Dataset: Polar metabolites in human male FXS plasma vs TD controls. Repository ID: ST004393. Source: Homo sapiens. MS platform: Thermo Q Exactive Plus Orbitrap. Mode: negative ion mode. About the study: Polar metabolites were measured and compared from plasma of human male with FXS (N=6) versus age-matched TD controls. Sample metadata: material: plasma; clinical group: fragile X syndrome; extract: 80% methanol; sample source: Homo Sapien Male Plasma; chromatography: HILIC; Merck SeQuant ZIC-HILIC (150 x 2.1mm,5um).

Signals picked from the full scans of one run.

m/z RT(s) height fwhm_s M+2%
89.023 533 2.2e6 50 -
76.969 535 7.3e6 23 -
95.979 535 1.3e6 4 -
134.046 536 6.1e6 6 -
83.024 536 1.6e6 10 -
348.001 537 1.2e6 11 -
94.979 538 2.6e7 10 -
128.034 538 1.6e6 6 -
125.023 539 1.4e6 47 -
347.003 539 9.9e5 13 -
83.024 542 1.4e6 6 -
342.000 542 1.1e6 14 -
112.039 542 1.0e6 11 -
91.029 542 9.7e5 6 -
343.995 543 1.6e7 14 2
154.946 543 1.7e6 6 -
96.976 543 1.0e6 6 -
311.169 543 9.7e5 19 5
274.105 543 9.4e5 9 -
260.023 544 2.4e6 9 5
325.184 544 9.7e5 19 6
128.034 545 1.6e6 20 -
94.979 546 2.9e7 9 -
296.038 547 3.3e6 10 9
147.029 548 3.1e6 20 -
129.018 549 1.9e6 22 -
96.976 549 1.1e6 43 -
94.979 551 3.1e7 7 -
95.979 551 1.6e6 6 -
76.969 552 8.2e6 19 -
154.946 552 4.9e6 13 -
160.024 552 1.6e6 12 -
191.019 554 1.9e6 22 -
87.007 554 1.9e6 20 -
133.013 554 1.4e6 9 -
120.011 554 9.1e5 6 -
134.046 555 6.4e6 23 -
132.056 555 1.1e6 7 -
101.023 556 3.8e6 14 -
145.013 558 5.2e6 12 -
239.016 558 5.1e6 12 9
95.979 558 1.6e6 6 -
161.045 559 3.4e6 95 -
172.957 561 1.5e7 17 -
133.013 561 1.3e6 7 -
94.979 567 3.1e7 10 -
106.040 567 1.2e7 9 -
107.035 567 7.9e6 10 -
154.946 567 7.0e6 10 -
145.051 567 3.3e6 7 -
109.039 567 3.2e6 9 -
132.056 567 2.9e6 10 -
83.024 567 2.5e6 7 -
131.035 567 1.8e6 6 -
91.029 567 1.7e6 10 -
121.051 567 1.6e6 10 -
122.035 567 1.5e6 7 -
148.051 567 1.5e6 12 -
134.035 567 1.3e6 9 -
157.051 567 1.2e6 9 -
92.024 567 1.2e6 13 -
118.040 567 1.2e6 10 -
82.028 567 1.2e6 13 -
136.051 567 1.1e6 9 -
133.051 567 1.1e6 10 -
159.067 567 9.9e5 12 -
172.957 568 1.8e7 10 -
76.969 568 8.6e6 25 -
173.957 568 1.8e6 26 -
95.979 568 1.6e6 6 -
128.034 568 1.5e6 9 -
232.924 569 4.1e6 85 -
310.902 569 1.3e6 88 -
174.954 569 1.2e6 97 -
193.035 569 9.2e5 20 -
173.957 577 1.7e6 71 -
94.979 578 3.0e7 10 -
133.013 578 1.0e7 13 -
115.003 578 1.4e6 10 -
179.055 580 2.2e6 13 -
109.040 582 2.7e6 32 -
132.056 582 2.5e6 13 -
131.035 582 1.7e6 9 -
128.034 582 1.4e6 10 -
133.051 582 1.0e6 14 -
121.040 582 9.6e5 66 -
172.957 584 1.6e7 6 -
292.892 585 1.9e6 87 -
76.969 587 7.8e6 26 -
182.996 587 1.4e6 12 -
261.073 587 1.0e6 18 -
94.979 590 2.8e7 16 -
135.029 594 1.8e6 13 -
133.013 594 1.8e6 10 -
315.042 595 1.4e7 13 2
128.034 595 1.3e6 7 -
208.934 595 1.0e6 102 -
96.976 595 1.0e6 7 -
132.056 597 3.3e6 7 -
131.035 597 1.8e6 6 -
118.040 597 1.3e6 7 -
171.067 597 1.2e6 7 -
120.056 597 1.1e6 7 -
130.040 597 1.1e6 7 -
133.051 597 1.1e6 6 -
90.008 597 1.0e6 7 -
105.045 597 9.4e5 7 -
133.013 604 1.4e6 6 -
94.979 605 2.8e7 12 4
125.023 608 1.0e6 17 -
134.046 610 6.2e6 84 -
128.034 610 1.3e6 12 -
109.039 611 1.7e6 9 -
131.035 611 1.0e6 6 -
91.029 611 9.4e5 17 -
76.969 613 7.1e6 7 -
132.056 617 2.1e6 7 -
133.013 617 1.4e6 7 -
94.979 620 2.8e7 14 -
89.023 620 1.9e6 12 -
172.957 621 1.6e7 26 -
199.969 621 7.3e6 13 9
133.013 623 1.2e6 6 -
109.039 624 2.1e6 7 -
131.034 624 1.0e6 16 -
76.969 627 6.6e6 6 -
125.023 629 1.4e6 217 -
172.957 630 1.6e7 20 -
133.013 630 1.2e6 9 -
94.979 631 2.6e7 9 -
76.969 631 6.9e6 9 -
89.023 631 1.9e6 25 -
128.034 631 1.3e6 19 -
145.051 633 2.3e6 9 5
131.035 633 1.6e6 4 -
118.040 633 1.2e6 7 -
157.051 633 1.1e6 7 -
133.051 633 9.1e5 7 -
107.035 634 6.0e6 17 -
109.039 634 2.5e6 9 -
132.056 634 2.4e6 10 -
83.024 634 1.8e6 9 -
122.035 634 1.4e6 9 -
92.024 634 1.0e6 9 -
163.062 634 9.2e5 9 -
131.035 636 1.4e6 7 -
94.979 643 2.3e7 12 -
96.959 643 4.6e6 4 -
88.987 643 1.7e6 12 -
132.056 644 1.5e6 7 -
406.903 644 1.3e6 6 14
135.944 644 9.5e5 6 -
109.039 646 2.0e6 6 -
252.915 648 4.2e6 12 -
96.959 650 8.4e7 12 5
174.937 650 1.2e7 10 -
109.039 650 3.0e6 4 -
145.051 650 2.9e6 9 -
131.035 650 1.6e6 13 -
122.035 650 1.4e6 10 -
148.051 650 1.3e6 7 -
92.024 650 1.2e6 9 -
194.927 652 8.9e6 9 -
133.013 652 1.4e6 9 -
216.909 652 1.0e6 13 -
111.007 653 2.0e6 6 -
129.018 653 1.2e6 6 -
372.971 657 1.0e6 6 8
191.019 659 5.2e7 14 2
173.008 659 5.1e6 13 -
129.018 659 3.7e6 12 -
111.007 660 7.2e6 13 -
107.035 660 6.2e6 29 -
109.039 660 2.7e6 20 -
132.056 660 2.5e6 27 -
85.028 660 1.8e6 13 -
122.035 660 1.3e6 27 -
91.029 660 1.3e6 30 -
121.051 660 1.2e6 12 -
136.050 660 1.1e6 27 -
92.024 660 1.1e6 17 -
94.979 662 2.4e7 13 -
76.969 662 5.9e6 14 -
131.035 662 1.3e6 6 21
128.034 662 1.2e6 9 -
134.035 662 1.0e6 27 -
163.062 662 9.9e5 27 -
145.051 665 2.7e6 26 -
148.051 665 1.3e6 29 -
118.040 665 1.1e6 27 -
157.051 665 1.1e6 27 -
171.067 665 9.7e5 29 -
159.067 665 9.2e5 26 -
95.979 670 1.4e6 7 -
128.034 670 1.2e6 7 -
172.957 673 1.3e7 16 -
134.046 673 5.9e6 10 -
343.995 675 9.7e5 3 -
76.969 676 6.6e6 9 -
83.024 676 1.5e6 12 -
131.034 676 9.6e5 17 -
128.034 678 1.1e6 10 -
94.979 685 2.6e7 12 -
131.081 689 1.6e6 20 -
173.957 692 1.7e6 42 -
94.979 694 2.6e7 10 -
172.957 694 1.7e7 29 -
76.969 699 6.5e6 17 -
94.979 702 2.5e7 9 -
94.979 714 2.4e7 10 -
94.979 720 2.5e7 12 -
172.957 725 1.8e7 23 -
292.892 725 1.8e6 130 -
173.957 725 1.8e6 20 -
310.902 726 1.1e6 128 -
76.969 727 6.1e6 7 -
94.979 733 2.5e7 12 -
94.979 741 2.4e7 6 -
94.979 746 2.6e7 10 -
173.957 746 1.8e6 23 -
76.969 750 6.3e6 17 -
232.925 751 4.1e6 126 -
145.097 753 3.8e6 20 -
172.957 757 1.9e7 42 -
154.946 757 7.3e6 106 -
94.979 766 2.5e7 9 -
76.969 770 6.1e6 12 -
94.979 775 2.5e7 9 -
76.969 775 6.0e6 23 -
172.957 776 1.8e7 25 -
154.946 776 7.0e6 25 -
161.045 776 3.1e6 187 -
173.957 776 1.9e6 12 -
94.979 782 2.4e7 14 -
173.103 782 2.4e6 20 -
76.969 796 5.6e6 10 -
94.979 801 2.2e7 10 -
134.046 801 6.1e6 142 -
112.936 811 4.3e6 12 -
94.979 812 2.3e7 12 -
76.969 817 5.9e6 22 -
134.046 822 5.7e6 7 -
94.979 824 2.4e7 12 -
94.979 831 2.4e7 12 -
76.969 833 6.0e6 14 -
134.046 834 5.9e6 25 -
254.982 834 1.0e6 14 5
94.979 840 2.4e7 7 -
154.946 840 5.4e6 12 -
76.969 844 5.7e6 10 -
173.957 848 1.4e6 51 -
76.969 853 5.8e6 7 -
154.946 857 5.4e6 10 -
94.979 862 2.4e7 6 -
76.969 862 5.8e6 14 -
94.979 864 2.3e7 16 -
154.946 872 5.5e6 12 -
76.969 880 5.6e6 13 -
94.979 882 2.3e7 14 -
154.946 882 5.6e6 7 -
94.979 892 2.2e7 6 -
134.046 892 6.3e6 61 -
172.957 893 1.5e7 193 -
94.979 895 2.3e7 22 -
173.957 895 1.6e6 45 -
76.969 902 5.5e6 14 -
94.979 909 2.3e7 16 -
76.969 909 5.5e6 12 -
154.946 919 5.2e6 19 -
76.969 922 5.1e6 7 -
134.046 925 6.4e6 23 -
94.979 933 2.2e7 13 -
76.969 933 5.3e6 9 -
131.035 937 1.2e6 7 -
94.979 941 2.1e7 9 -
161.045 941 3.2e6 117 -
154.946 950 4.8e6 12 -
94.979 953 2.2e7 9 -
154.946 959 4.9e6 12 -
76.969 960 5.0e6 10 -
94.979 961 2.1e7 9 -
131.035 961 1.3e6 17 -
134.046 963 6.8e6 16 -
484.881 963 9.5e5 110 -
94.992 967 1.1e6 23 -
154.946 970 4.8e6 14 -
94.979 973 2.1e7 10 -
94.979 977 2.3e7 9 -
76.969 979 4.9e6 10 -
